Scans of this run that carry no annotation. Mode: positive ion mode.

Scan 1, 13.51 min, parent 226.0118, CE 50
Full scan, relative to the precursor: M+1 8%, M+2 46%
80.7111 = 839
98.6094 = 796
113.0289 = 999

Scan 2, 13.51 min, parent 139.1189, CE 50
42.0338 = 50
70.0651 = 81
92.1103 = 146
109.9761 = 49
111.0917 = 58
139.1228 = 999

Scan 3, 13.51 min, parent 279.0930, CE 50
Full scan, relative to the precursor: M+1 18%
56.8285 = 589
78.2435 = 554
79.5853 = 588
113.3258 = 591
157.5270 = 560
161.1845 = 506
275.8277 = 641
279.0930 = 999

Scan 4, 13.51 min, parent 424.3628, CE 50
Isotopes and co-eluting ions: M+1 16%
80.5869 = 999
162.5473 = 986
167.3030 = 988

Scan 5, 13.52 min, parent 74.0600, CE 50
46.0651 = 999
74.0602 = 124

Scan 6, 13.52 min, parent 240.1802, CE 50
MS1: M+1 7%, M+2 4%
56.1983 = 936
71.8066 = 860
75.9684 = 999
101.7205 = 941
216.8837 = 893

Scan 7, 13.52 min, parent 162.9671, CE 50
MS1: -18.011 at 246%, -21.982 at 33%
42.4778 = 936
44.0242 = 999
48.5014 = 773
63.8547 = 911
115.4063 = 891
126.8918 = 792

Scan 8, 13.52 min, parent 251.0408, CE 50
50.0778 = 378
59.0492 = 999
91.6498 = 408

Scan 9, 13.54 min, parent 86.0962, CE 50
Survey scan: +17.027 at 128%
43.3427 = 170
86.0967 = 999

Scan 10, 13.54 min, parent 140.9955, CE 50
50.9316 = 459
58.9325 = 999
116.9721 = 542
117.9705 = 944

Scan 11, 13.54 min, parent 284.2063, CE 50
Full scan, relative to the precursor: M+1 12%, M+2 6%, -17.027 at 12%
51.5749 = 999
211.2520 = 815

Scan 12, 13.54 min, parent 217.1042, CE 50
68.9910 = 824
129.8850 = 714
138.0783 = 725
178.1370 = 665
217.1052 = 999

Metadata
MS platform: Thermo Orbitrap Exploris 240
Run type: blank
Data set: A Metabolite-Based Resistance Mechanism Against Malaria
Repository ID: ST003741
